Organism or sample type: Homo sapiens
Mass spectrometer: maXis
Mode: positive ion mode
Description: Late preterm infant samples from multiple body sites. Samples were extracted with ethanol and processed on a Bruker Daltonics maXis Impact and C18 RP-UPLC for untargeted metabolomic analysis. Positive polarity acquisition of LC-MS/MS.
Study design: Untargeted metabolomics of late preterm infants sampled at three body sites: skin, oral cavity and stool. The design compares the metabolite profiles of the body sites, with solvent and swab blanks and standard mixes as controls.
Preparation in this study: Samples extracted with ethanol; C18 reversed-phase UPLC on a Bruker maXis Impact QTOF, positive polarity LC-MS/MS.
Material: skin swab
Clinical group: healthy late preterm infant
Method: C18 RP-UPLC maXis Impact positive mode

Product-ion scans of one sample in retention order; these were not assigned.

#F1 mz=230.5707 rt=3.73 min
# dominant (50-100%)
215.0219,197.0108,105.0339
# major (20-50%)
179.0005,149.0587
# minor (5-20%)
216.0248,160.9895,150.0621,106.0371,95.0494,77.0388
# trace (0-5%)
181.0384,163.0275,56.9685

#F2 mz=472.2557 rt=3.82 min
# dominant (50-100%)
472.2558
# major (20-50%)
469.2466
# minor (5-20%)
469.7492,265.1373,263.1249,261.1092,233.0771,133.0863
# trace (0-5%)
470.2504,447.2373,262.1127,251.0808,234.0820,89.0590

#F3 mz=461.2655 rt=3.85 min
# dominant (50-100%)
233.0778
# major (20-50%)
249.1469
# minor (5-20%)
301.0968,289.0991,251.1580,251.1289,234.0807,177.1134,133.0857
# trace (0-5%)
459.2305,261.1174,235.0874,209.1159,149.0620

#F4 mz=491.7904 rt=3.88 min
# dominant (50-100%)
285.0651,281.1315,177.1122,133.0869,89.0593
# major (20-50%)
469.2500,303.1401,301.0985,283.1511,279.1552,277.0970,265.1379,221.1302,166.0905

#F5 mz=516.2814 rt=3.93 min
# dominant (50-100%)
516.2825
# major (20-50%)
305.1359
# minor (5-20%)
514.2758,513.7763,513.2737,211.1690,177.1122,135.1160,133.0855
# trace (0-5%)
307.1452,233.0777,215.0235,144.0778,102.0675

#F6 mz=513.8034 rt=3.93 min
# dominant (50-100%)
305.1351,133.0848
# major (20-50%)
306.1360,233.0769,177.1101,89.0608
# minor (5-20%)
512.2768,511.2509,281.1384,215.0230,179.0021,166.0913,144.0761,124.0798

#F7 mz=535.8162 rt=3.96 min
# dominant (50-100%)
337.1029,177.1120,133.0852,89.0602
# major (20-50%)
533.2789,325.1280,323.1886,309.1695,277.1008,221.1378,166.0891,144.0786
# minor (5-20%)
338.1055,335.1761

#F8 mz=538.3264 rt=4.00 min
# dominant (50-100%)
535.2862,337.1045,261.1012,133.0860
# major (20-50%)
243.0923,124.0798,89.0601
# minor (5-20%)
536.3216,351.2096,325.1633,293.1378,285.0665,233.0770,155.1014

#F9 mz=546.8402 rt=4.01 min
# dominant (50-100%)
337.1035
# minor (5-20%)
338.1069,233.0778
# trace (0-5%)
133.0832

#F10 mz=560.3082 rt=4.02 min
# dominant (50-100%)
560.3087,337.1035
# minor (5-20%)
557.3031,338.1070,249.1440,177.1109,144.0768,133.0842,89.0594
# trace (0-5%)
351.1803,349.1621,181.0480,166.0888,149.0604

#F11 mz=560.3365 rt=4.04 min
# dominant (50-100%)
337.1056
# major (20-50%)
249.1438,133.0844
# minor (5-20%)
351.1742,349.1975,349.1586,347.1786,338.1076,250.1497,177.1094,149.0596,124.0807,102.0676,89.0607

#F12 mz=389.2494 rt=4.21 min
# dominant (50-100%)
389.2510
# major (20-50%)
217.0796
# minor (5-20%)
227.1289,155.1075
# trace (0-5%)
387.2397,387.1834,373.1903,337.1055,305.0766,235.0981,233.0757,218.0807,167.0703,139.0745
